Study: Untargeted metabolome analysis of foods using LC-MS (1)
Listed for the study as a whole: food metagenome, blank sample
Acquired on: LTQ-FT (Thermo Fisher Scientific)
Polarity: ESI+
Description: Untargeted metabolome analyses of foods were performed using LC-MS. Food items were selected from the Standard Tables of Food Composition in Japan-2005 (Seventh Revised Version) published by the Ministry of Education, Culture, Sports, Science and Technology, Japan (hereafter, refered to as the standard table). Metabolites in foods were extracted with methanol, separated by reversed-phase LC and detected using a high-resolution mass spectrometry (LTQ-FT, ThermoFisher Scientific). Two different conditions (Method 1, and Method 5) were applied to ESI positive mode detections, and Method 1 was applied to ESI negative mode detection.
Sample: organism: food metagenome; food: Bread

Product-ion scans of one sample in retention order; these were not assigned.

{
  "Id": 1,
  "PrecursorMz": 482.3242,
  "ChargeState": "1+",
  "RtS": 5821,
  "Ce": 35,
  "moz": [170.038,273.312,313.356,414.299,423.185,426.476,464.312,465.326],
  "y": [0.08,0.02,0.18,0.01,0.05,0.01,1.00,0.03]
}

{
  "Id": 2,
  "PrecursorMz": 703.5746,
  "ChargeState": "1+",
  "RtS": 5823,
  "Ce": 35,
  "moz": [223.040,272.234,291.271,302.864,323.261,328.771,363.239,391.352,392.186,476.272,507.543,530.036,563.563,565.398,579.618,627.503,685.440,686.534],
  "y": [0.05,0.02,0.02,0.05,0.06,0.03,0.03,0.02,0.03,0.02,0.03,0.05,0.19,0.03,0.04,0.13,1.00,0.59]
}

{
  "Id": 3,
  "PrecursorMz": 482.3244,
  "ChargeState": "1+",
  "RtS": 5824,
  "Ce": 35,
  "moz": [170.009,269.323,313.317,423.377,439.459,464.259,465.247],
  "y": [0.06,0.02,0.15,0.04,0.01,1.00,0.02]
}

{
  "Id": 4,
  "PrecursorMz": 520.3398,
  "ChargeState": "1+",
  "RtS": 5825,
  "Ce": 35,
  "moz": [184.017,489.158,502.393,503.031],
  "y": [0.25,0.01,1.00,0.01]
}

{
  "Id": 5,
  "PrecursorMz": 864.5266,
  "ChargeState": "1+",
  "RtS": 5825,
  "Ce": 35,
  "moz": [313.200,329.310,353.308,357.212,373.134,415.413,477.105,479.175,507.273,520.953,569.745,611.188,639.363,655.200,699.270,743.318,846.826,847.432],
  "y": [0.03,0.10,0.03,0.04,0.03,0.03,0.11,0.03,0.03,0.06,0.02,0.03,0.08,0.04,0.10,0.77,0.24,1.00]
}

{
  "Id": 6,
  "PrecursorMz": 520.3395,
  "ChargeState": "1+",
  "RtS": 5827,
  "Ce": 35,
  "moz": [184.093,264.328,502.413,503.056],
  "y": [0.17,0.01,1.00,0.01]
}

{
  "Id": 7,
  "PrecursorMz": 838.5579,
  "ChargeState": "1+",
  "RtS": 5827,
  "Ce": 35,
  "moz": [285.313,344.799,369.445,415.251,421.282,474.411,524.581,537.477,619.902,631.694,653.593,657.569,698.061,740.362,773.756,820.695],
  "y": [0.01,0.03,0.02,0.01,0.01,0.02,0.01,0.02,0.01,0.01,1.00,0.01,0.03,0.01,0.01,0.03]
}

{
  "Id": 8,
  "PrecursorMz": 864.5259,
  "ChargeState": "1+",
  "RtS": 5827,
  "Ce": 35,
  "moz": [264.772,329.102,352.696,397.235,449.254,461.237,477.233,504.955,583.096,639.212,699.385,741.122,743.271,759.503,803.296,828.903,846.622,847.365],
  "y": [0.03,0.06,0.03,0.02,0.02,0.02,0.06,0.02,0.04,0.02,0.02,0.02,0.59,0.02,0.05,0.02,0.05,1.00]
}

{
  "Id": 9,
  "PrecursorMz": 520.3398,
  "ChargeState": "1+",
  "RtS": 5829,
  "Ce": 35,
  "moz": [184.088,489.103,502.477],
  "y": [0.16,0.01,1.00]
}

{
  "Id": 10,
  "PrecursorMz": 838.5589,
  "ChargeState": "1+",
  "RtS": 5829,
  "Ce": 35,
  "moz": [373.038,400.183,499.424,525.487,598.475,653.497,654.112,720.461,740.879,751.076,789.428,806.426,820.623],
  "y": [0.02,0.01,0.01,0.01,0.02,1.00,0.01,0.01,0.06,0.02,0.02,0.02,0.02]
}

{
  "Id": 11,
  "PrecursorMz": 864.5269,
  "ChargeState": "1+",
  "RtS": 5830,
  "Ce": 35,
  "moz": [251.115,313.227,329.218,355.227,373.234,463.047,477.109,520.918,639.413,655.439,697.563,699.355,730.123,743.277,759.390,803.466,845.635,847.429],
  "y": [0.03,0.05,0.09,0.04,0.05,0.04,0.04,0.09,0.02,0.02,0.03,0.03,0.04,0.63,0.02,0.03,0.04,1.00]
}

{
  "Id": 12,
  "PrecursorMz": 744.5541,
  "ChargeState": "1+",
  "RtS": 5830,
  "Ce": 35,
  "moz": [267.022,539.139,603.488,604.521,605.142,727.517,728.160],
  "y": [0.01,0.01,0.07,1.00,0.02,0.03,0.02]
}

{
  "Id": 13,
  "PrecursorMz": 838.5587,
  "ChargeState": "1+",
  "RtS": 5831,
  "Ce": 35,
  "moz": [345.808,490.265,493.657,508.397,525.338,559.287,572.085,652.980,653.604,712.594,735.798,740.639,751.260,760.932,789.948,800.201,820.370,821.599],
  "y": [0.01,0.01,0.02,0.02,0.03,0.01,0.02,0.08,1.00,0.02,0.01,0.04,0.02,0.02,0.01,0.01,0.04,0.01]
}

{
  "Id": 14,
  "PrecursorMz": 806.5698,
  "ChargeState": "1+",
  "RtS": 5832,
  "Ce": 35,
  "moz": [232.915,327.123,462.087,526.390,550.477,654.422,701.607,746.809,747.651,760.381,788.350,789.245],
  "y": [0.95,0.25,0.67,0.50,1.00,0.34,0.14,0.49,0.44,0.55,0.09,0.77]
}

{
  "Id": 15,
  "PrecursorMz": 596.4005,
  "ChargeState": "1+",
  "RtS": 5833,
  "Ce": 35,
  "moz": [273.189,288.325,328.693,543.161,550.525,561.226,577.763,578.629],
  "y": [0.01,0.01,0.02,0.02,0.01,1.00,0.01,0.02]
}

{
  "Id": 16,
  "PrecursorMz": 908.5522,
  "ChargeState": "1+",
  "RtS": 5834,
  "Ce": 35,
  "moz": [309.207,329.211,354.930,357.217,477.305,521.020,523.471,567.261,683.102,697.393,699.418,743.340,747.012,784.826,787.262,803.081,847.101,891.238],
  "y": [0.02,0.06,0.02,0.02,0.09,0.04,0.03,0.03,0.04,0.02,0.03,0.03,0.02,0.02,0.67,0.02,0.02,1.00]
}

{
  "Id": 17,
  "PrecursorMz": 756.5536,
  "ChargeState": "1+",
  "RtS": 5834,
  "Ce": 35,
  "moz": [227.284,339.674,540.737,575.668,576.309,603.630,617.614,632.925,640.500,714.153,723.606,741.833],
  "y": [0.01,0.02,0.03,0.01,0.02,0.39,1.00,0.02,0.01,0.01,0.01,0.01]
}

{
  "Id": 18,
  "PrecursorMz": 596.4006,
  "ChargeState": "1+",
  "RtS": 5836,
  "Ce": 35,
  "moz": [468.309,543.543,551.533,561.235,561.950,577.384,578.921],
  "y": [0.02,0.05,0.01,1.00,0.02,0.02,0.03]
}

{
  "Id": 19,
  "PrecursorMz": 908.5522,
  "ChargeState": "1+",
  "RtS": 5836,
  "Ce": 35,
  "moz": [329.271,373.351,417.059,477.277,479.046,521.040,522.938,593.032,609.076,611.286,683.290,699.327,743.639,787.375,847.342,850.898,873.433,891.304],
  "y": [0.06,0.05,0.03,0.13,0.05,0.07,0.03,0.05,0.03,0.03,0.11,0.03,0.06,0.55,0.05,0.02,0.04,1.00]
}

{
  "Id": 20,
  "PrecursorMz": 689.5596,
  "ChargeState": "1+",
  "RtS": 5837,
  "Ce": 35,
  "moz": [178.927,295.299,324.137,378.231,434.405,462.465,491.902,503.462,509.240,619.490,620.873,635.214,671.427,672.123],
  "y": [0.24,0.12,0.06,0.18,0.13,0.14,0.06,0.13,0.20,0.13,0.12,0.35,1.00,0.28]
}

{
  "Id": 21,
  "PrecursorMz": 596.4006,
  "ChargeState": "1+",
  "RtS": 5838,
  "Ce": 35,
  "moz": [413.222,543.011,543.768,561.280,564.548,577.418,578.846],
  "y": [0.01,0.08,0.02,1.00,0.01,0.01,0.01]
}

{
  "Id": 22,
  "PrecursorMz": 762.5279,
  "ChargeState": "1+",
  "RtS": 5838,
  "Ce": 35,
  "moz": [577.593,605.267,634.129,688.637,730.831,745.482],
  "y": [1.00,0.01,0.01,0.01,0.03,0.06]
}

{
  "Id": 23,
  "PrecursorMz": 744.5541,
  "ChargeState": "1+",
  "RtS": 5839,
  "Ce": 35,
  "moz": [595.486,603.599,727.063],
  "y": [0.01,1.00,0.05]
}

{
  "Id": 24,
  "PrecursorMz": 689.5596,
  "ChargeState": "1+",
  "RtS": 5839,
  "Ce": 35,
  "moz": [350.253,548.678,551.856,671.483],
  "y": [0.11,0.21,0.11,1.00]
}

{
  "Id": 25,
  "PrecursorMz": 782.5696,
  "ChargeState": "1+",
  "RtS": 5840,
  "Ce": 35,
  "moz": [262.148,314.128,502.396,522.144,533.472,641.765,650.017,661.726,678.748,679.824,683.640,698.267,704.592,719.453,724.252,725.058,729.176,764.495],
  "y": [1.00,0.13,0.32,0.45,0.12,0.29,0.12,0.30,0.12,0.11,0.15,0.17,0.10,0.18,0.38,0.23,0.19,0.27]
}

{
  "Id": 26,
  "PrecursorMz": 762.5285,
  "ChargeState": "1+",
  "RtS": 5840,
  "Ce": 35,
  "moz": [257.043,442.896,465.321,502.474,504.512,510.310,518.570,553.416,576.132,577.607,593.659,601.514,619.441,620.676,640.697,653.509,744.242,745.383],
  "y": [0.02,0.01,0.02,0.03,0.03,0.04,0.01,0.02,0.01,1.00,0.02,0.01,0.01,0.01,0.01,0.01,0.01,0.08]
}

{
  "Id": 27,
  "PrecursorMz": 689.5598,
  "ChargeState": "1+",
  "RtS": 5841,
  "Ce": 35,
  "moz": [266.863,289.325,369.318,419.304,438.717,447.703,456.071,464.293,545.665,568.226,579.209,587.647,604.394,649.161,654.261,661.327,671.416,672.245],
  "y": [0.09,0.03,0.05,0.03,0.04,0.03,0.04,0.06,0.04,0.11,0.04,0.06,0.05,0.08,0.07,0.03,1.00,0.06]
}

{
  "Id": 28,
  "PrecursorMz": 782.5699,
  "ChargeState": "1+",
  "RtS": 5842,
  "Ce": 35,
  "moz": [244.092,262.076,263.038,483.266,500.180,509.996,522.717,547.754,561.397,572.492,576.460,641.330,642.266,702.448,715.158,721.138,739.231,764.504],
  "y": [0.21,1.00,0.16,0.66,0.20,0.33,0.20,0.27,0.26,0.09,0.22,0.30,0.11,0.08,0.31,0.26,0.46,0.73]
}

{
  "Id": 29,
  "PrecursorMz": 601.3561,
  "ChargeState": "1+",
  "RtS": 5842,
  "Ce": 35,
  "moz": [289.093,290.233,313.364,345.297,431.001,453.533,478.956,527.478,582.753,583.392],
  "y": [1.00,0.04,0.01,0.04,0.01,0.03,0.02,0.02,0.03,0.03]
}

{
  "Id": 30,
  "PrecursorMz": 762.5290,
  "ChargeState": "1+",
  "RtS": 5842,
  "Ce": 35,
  "moz": [239.012,329.388,373.272,377.883,561.378,575.646,577.497,601.721,674.705,745.366],
  "y": [0.08,0.13,0.07,0.04,0.16,0.09,1.00,0.06,0.07,0.26]
}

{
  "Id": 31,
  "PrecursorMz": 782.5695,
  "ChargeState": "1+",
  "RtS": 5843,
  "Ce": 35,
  "moz": [244.129,262.255,335.090,500.341,504.928,587.524,601.420,610.379,611.398,641.485,713.450,717.240,736.730],
  "y": [0.10,0.46,0.13,1.00,0.21,0.07,0.14,0.12,0.28,0.09,0.30,0.07,0.07]
}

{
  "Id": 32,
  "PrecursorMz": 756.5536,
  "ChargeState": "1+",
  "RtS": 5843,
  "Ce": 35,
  "moz": [331.310,462.017,479.314,496.475,497.580,500.357,510.671,511.652,523.859,573.613,614.596,615.220,616.440,625.462,654.978,685.884,720.402,729.496],
  "y": [0.55,0.53,0.46,0.53,0.39,0.25,0.23,0.38,0.52,0.24,0.55,1.00,0.74,0.28,0.35,0.24,0.47,0.36]
}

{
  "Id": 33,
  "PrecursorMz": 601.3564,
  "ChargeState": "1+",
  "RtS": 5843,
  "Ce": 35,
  "moz": [189.101,201.154,275.185,289.080,290.186,313.293,345.414,346.386,381.120,414.071,435.039,453.391,499.540,566.365,582.861],
  "y": [0.05,0.01,0.02,1.00,0.07,0.04,0.10,0.01,0.03,0.01,0.07,0.02,0.04,0.04,0.03]
}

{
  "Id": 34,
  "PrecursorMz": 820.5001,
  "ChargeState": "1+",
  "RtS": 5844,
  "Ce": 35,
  "moz": [329.302,357.244,373.193,415.320,419.203,477.269,479.014,520.987,593.283,595.154,611.357,655.194,699.318,759.187,761.656,785.008,801.574,803.245],
  "y": [0.05,0.01,0.01,0.01,0.02,0.08,0.01,0.03,0.01,0.08,0.03,0.03,0.71,0.02,0.01,0.01,0.01,1.00]
}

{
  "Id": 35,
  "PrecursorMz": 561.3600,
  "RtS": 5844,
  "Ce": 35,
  "moz": [287.203,305.094,313.376,369.153,413.401,443.376,469.122,529.364,543.440],
  "y": [0.05,0.03,0.06,0.02,0.04,0.02,0.05,0.02,1.00]
}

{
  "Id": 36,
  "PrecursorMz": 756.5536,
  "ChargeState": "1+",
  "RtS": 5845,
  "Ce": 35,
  "moz": [262.098,385.253,475.231,496.523,518.584,565.304,579.606,622.807,671.456,707.624,710.510,738.320],
  "y": [0.68,0.18,0.29,0.26,0.68,1.00,0.35,0.24,0.49,0.52,0.38,0.31]
}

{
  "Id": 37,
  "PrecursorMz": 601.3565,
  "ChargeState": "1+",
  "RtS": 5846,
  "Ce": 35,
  "moz": [271.009,289.120,290.148,313.312,345.309,346.206,453.320,583.418,584.356],
  "y": [0.02,1.00,0.06,0.05,0.07,0.01,0.02,0.04,0.03]
}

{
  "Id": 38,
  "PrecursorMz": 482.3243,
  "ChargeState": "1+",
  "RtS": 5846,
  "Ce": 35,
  "moz": [169.963,313.306,423.276,464.245,465.329],
  "y": [0.11,0.17,0.02,1.00,0.05]
}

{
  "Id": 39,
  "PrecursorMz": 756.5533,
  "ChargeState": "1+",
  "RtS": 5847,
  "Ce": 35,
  "moz": [244.208,270.083,419.656,460.708,478.475,496.280,500.361,503.997,532.381,561.423,578.610,580.380,614.131,615.170,712.606,713.676,738.201,738.984],
  "y": [0.20,0.16,0.21,0.27,0.27,0.24,0.56,0.19,0.19,0.24,0.25,0.24,1.00,0.47,0.20,0.28,0.23,0.16]
}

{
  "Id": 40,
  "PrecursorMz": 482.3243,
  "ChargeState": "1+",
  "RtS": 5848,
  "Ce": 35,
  "moz": [169.984,313.388,423.454,441.393,464.276,465.332],
  "y": [0.07,0.20,0.01,0.01,1.00,0.06]
}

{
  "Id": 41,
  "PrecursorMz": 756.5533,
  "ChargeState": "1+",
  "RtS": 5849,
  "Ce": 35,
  "moz": [261.852,359.142,431.189,439.297,500.346,502.480,575.635,579.036,614.807,615.444,622.625,657.473,667.957,693.037,696.579,697.642,713.388,727.191],
  "y": [1.00,0.25,0.27,0.16,0.62,0.15,0.43,0.19,0.43,0.96,0.26,0.42,0.30,0.97,0.17,0.45,0.50,0.18]
}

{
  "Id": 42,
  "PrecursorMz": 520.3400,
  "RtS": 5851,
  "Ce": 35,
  "moz": [184.104,209.215,235.812,249.054,265.208,274.049,293.102,369.115,383.245,470.959,489.117,502.521],
  "y": [0.09,0.01,0.01,0.02,0.03,0.01,0.02,0.09,0.03,0.01,1.00,0.73]
}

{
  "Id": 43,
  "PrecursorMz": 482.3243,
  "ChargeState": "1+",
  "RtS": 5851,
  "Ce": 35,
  "moz": [169.961,277.005,355.327,398.428,423.488,464.288,465.473],
  "y": [0.04,0.02,0.02,0.01,0.01,1.00,0.02]
}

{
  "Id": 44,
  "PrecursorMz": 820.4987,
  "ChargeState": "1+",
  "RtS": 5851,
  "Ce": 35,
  "moz": [329.296,373.154,463.143,477.137,507.105,567.243,594.737,595.394,611.279,653.031,655.256,669.373,671.440,699.207,715.230,774.430,802.803,803.433],
  "y": [0.08,0.04,0.02,0.07,0.03,0.04,0.02,0.08,0.07,0.03,0.06,0.02,0.03,0.88,0.04,0.02,0.20,1.00]
}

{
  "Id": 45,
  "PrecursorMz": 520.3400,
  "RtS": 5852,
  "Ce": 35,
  "moz": [184.045,292.933,369.062,383.165,489.101,489.881,502.385],
  "y": [0.15,0.02,0.10,0.07,1.00,0.02,0.67]
}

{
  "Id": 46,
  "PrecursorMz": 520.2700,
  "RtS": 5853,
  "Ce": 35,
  "moz": [183.972,263.158,264.270,293.077,369.156,383.161,471.160,489.244,502.430],
  "y": [0.10,0.01,0.01,0.04,0.09,0.05,0.01,1.00,0.57]
}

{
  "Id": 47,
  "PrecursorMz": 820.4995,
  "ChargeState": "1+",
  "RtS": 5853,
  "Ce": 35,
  "moz": [309.194,329.349,342.412,356.723,375.235,397.227,477.408,507.353,569.583,579.558,595.338,611.237,655.393,696.703,699.317,759.307,802.762,803.375],
  "y": [0.02,0.05,0.02,0.01,0.02,0.02,0.06,0.02,0.01,0.01,0.11,0.03,0.03,0.02,0.85,0.03,0.18,1.00]
}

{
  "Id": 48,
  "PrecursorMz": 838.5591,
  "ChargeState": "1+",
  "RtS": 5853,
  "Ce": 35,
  "moz": [357.364,369.350,467.235,517.400,526.721,653.639,740.618,764.766],
  "y": [0.02,0.02,0.06,0.02,0.03,1.00,0.06,0.02]
}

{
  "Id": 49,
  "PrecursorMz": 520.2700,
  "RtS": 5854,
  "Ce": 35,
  "moz": [184.079,249.204,293.181,369.083,383.082,460.431,489.187,502.417],
  "y": [0.08,0.01,0.03,0.11,0.04,0.01,1.00,0.57]
}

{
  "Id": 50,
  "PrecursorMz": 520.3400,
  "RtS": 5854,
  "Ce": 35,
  "moz": [184.061,249.130,293.099,369.251,383.188,489.226,502.497],
  "y": [0.09,0.01,0.04,0.13,0.10,1.00,0.55]
}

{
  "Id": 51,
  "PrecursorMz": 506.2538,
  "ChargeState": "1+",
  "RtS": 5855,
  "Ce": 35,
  "moz": [240.079,279.168,327.067,345.262,365.179,391.413,403.224,416.456,456.283,469.668,474.768,479.225,487.337,489.242,497.332],
  "y": [0.02,0.01,0.03,0.02,0.01,0.01,0.01,0.01,0.03,0.02,0.02,0.02,0.02,1.00,0.01]
}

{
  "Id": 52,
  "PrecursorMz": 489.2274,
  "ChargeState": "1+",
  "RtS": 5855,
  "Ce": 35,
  "moz": [167.052,184.934,202.977,207.095,209.063,225.046,229.061,230.986,233.026,246.986,265.036,293.088,317.361,365.163,367.201,369.191,383.200,470.575],
  "y": [0.05,0.05,0.04,0.07,0.16,0.07,0.28,0.10,0.11,0.13,0.13,0.45,0.03,0.04,0.04,0.63,1.00,0.05]
}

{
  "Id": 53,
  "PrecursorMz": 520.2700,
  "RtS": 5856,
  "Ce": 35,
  "moz": [184.067,293.086,369.178,383.189,489.208,502.418],
  "y": [0.09,0.05,0.10,0.05,1.00,0.40]
}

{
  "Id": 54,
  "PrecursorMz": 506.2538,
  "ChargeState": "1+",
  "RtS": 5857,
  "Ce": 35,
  "moz": [239.108,293.299,296.787,312.903,345.235,365.234,368.781,383.303,391.243,408.839,411.184,416.841,424.686,456.699,462.312,470.386,488.453,489.212],
  "y": [0.02,0.02,0.02,0.02,0.02,0.03,0.02,0.04,0.02,0.02,0.03,0.06,0.02,0.02,0.02,0.03,0.19,1.00]
}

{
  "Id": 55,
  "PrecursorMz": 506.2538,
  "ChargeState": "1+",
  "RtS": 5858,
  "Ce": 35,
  "moz": [209.001,216.123,337.333,349.327,369.209,407.183,416.158,421.240,469.689,479.710,488.963,489.678],
  "y": [0.02,0.01,0.02,0.02,0.04,0.03,0.02,0.01,0.01,0.02,1.00,0.01]
}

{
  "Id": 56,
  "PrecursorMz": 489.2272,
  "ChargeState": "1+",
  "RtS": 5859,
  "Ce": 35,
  "moz": [156.956,173.025,185.126,202.768,207.222,209.122,229.140,230.865,232.909,247.066,263.208,265.039,293.195,339.357,367.296,369.132,383.253,421.449],
  "y": [0.10,0.09,0.13,0.07,0.13,0.13,0.33,0.05,0.21,0.12,0.18,0.23,0.62,0.04,0.05,0.74,1.00,0.05]
}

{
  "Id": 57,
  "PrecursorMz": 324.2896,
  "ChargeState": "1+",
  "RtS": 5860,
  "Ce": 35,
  "moz": [128.079,133.012,135.129,137.095,141.103,158.030,165.061,179.027,186.084,214.091,221.088,224.167,228.286,240.226,265.250,268.275,306.348,307.362],
  "y": [0.02,0.03,0.04,0.04,0.04,0.06,0.04,0.05,0.02,0.08,0.04,0.02,0.03,0.04,0.05,0.67,1.00,0.60]
}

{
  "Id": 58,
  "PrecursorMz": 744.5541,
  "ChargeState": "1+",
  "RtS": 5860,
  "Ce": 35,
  "moz": [603.615,642.481,643.379,726.517,727.467],
  "y": [1.00,0.02,0.02,0.03,0.02]
}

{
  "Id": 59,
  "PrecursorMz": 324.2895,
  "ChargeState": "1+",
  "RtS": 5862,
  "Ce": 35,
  "moz": [142.074,144.069,151.025,164.968,172.069,175.054,177.151,200.172,206.957,214.262,228.235,240.277,242.157,245.182,263.284,268.170,306.322,307.298],
  "y": [0.02,0.02,0.03,0.02,0.04,0.02,0.03,0.03,0.02,0.02,0.03,0.06,0.02,0.39,0.21,0.38,0.68,1.00]
}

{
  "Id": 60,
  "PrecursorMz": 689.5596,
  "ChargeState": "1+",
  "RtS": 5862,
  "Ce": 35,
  "moz": [192.768,296.221,433.334,498.153,523.741,551.122,559.647,568.518,579.587,601.451,612.413,615.195,619.200,643.006,662.296,670.891,671.549,672.659],
  "y": [0.13,0.07,0.10,0.05,0.10,0.20,0.23,0.08,0.09,0.04,0.19,0.06,0.21,0.27,0.11,0.61,1.00,0.06]
}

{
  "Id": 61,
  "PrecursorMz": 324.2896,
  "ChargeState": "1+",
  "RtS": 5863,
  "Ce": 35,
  "moz": [128.016,151.113,172.150,179.200,186.106,189.064,198.209,200.184,240.291,242.095,245.205,247.210,254.127,263.184,268.255,282.230,306.302,307.374],
  "y": [0.04,0.03,0.06,0.04,0.03,0.03,0.05,0.03,0.05,0.04,0.47,0.03,0.06,0.37,0.37,0.03,1.00,0.91]
}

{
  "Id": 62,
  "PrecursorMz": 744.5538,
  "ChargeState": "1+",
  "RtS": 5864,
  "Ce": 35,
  "moz": [470.795,589.628,603.065,603.667,642.329,643.464,726.555,727.381],
  "y": [0.01,0.01,0.08,1.00,0.04,0.05,0.01,0.02]
}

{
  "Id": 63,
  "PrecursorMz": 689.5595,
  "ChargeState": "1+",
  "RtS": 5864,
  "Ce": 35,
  "moz": [338.357,389.359,411.391,540.045,563.818,568.339,574.668,601.365,612.137,615.393,618.598,628.489,633.480,639.708,643.110,645.978,671.505,672.345],
  "y": [0.05,0.05,0.09,0.05,0.13,0.11,0.09,0.12,0.15,0.08,0.04,0.05,0.04,0.04,0.06,0.05,1.00,0.07]
}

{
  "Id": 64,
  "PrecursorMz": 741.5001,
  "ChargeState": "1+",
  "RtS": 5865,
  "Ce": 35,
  "moz": [445.404,527.299,599.628,640.432],
  "y": [0.02,0.02,0.01,1.00]
}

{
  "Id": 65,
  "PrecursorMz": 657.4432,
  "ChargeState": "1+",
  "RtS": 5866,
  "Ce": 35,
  "moz": [639.872,640.472],
  "y": [0.13,1.00]
}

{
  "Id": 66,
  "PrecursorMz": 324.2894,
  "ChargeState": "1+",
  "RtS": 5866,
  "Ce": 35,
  "moz": [129.988,147.109,150.127,161.143,161.979,163.176,180.127,187.164,189.081,212.194,242.187,245.195,246.283,255.205,263.186,264.270,269.319,307.181],
  "y": [0.02,0.02,0.03,0.02,0.02,0.02,0.02,0.02,0.02,0.02,0.02,0.10,0.32,0.03,0.09,0.20,0.12,1.00]
}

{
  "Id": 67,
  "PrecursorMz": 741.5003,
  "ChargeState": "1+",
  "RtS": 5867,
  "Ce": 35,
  "moz": [640.367],
  "y": [1.00]
}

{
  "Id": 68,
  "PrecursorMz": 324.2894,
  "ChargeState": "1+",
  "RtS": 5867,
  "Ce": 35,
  "moz": [135.096,149.069,161.077,172.020,175.094,188.973,199.932,226.240,229.105,240.266,245.230,246.275,263.205,264.322,268.143,269.161,306.310,307.337],
  "y": [0.02,0.04,0.03,0.05,0.04,0.02,0.03,0.07,0.03,0.04,0.27,0.32,0.26,0.26,0.11,0.13,0.72,1.00]
}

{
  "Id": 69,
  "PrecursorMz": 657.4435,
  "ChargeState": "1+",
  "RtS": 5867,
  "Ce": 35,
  "moz": [640.333],
  "y": [1.00]
}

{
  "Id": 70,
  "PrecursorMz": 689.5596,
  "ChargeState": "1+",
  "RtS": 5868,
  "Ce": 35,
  "moz": [249.162,366.048,390.707,407.376,447.548,527.759,530.320,568.275,587.292,601.687,612.671,621.585,643.217,645.128,657.030,671.023,671.698,672.611],
  "y": [0.04,0.09,0.08,0.05,0.07,0.04,0.03,0.08,0.03,0.06,0.06,0.03,0.07,0.04,0.05,0.06,1.00,0.07]
}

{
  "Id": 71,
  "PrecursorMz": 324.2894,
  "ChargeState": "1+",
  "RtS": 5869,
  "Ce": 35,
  "moz": [121.129,147.069,149.022,152.138,157.965,163.083,186.231,189.239,200.129,241.248,242.139,243.075,246.121,264.330,268.163,269.219,271.294,307.256],
  "y": [0.02,0.02,0.03,0.04,0.02,0.02,0.03,0.03,0.02,0.09,0.02,0.03,0.56,0.34,0.04,0.15,0.02,1.00]
}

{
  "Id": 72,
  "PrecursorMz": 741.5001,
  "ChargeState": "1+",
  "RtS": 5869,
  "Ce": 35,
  "moz": [640.320],
  "y": [1.00]
}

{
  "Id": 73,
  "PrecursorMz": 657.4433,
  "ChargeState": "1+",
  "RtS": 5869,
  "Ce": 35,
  "moz": [640.362],
  "y": [1.00]
}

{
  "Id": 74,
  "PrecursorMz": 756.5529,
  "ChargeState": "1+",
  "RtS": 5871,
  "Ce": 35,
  "moz": [418.190,425.116,435.487,501.577,509.508,594.312,613.705,614.688,615.735,625.369,628.292,629.110,640.204,641.178,689.515,696.739,710.805,738.601],
  "y": [0.35,0.33,0.87,0.51,0.73,0.25,0.32,0.60,0.37,0.37,0.58,0.93,0.98,0.83,0.37,0.72,0.73,1.00]
}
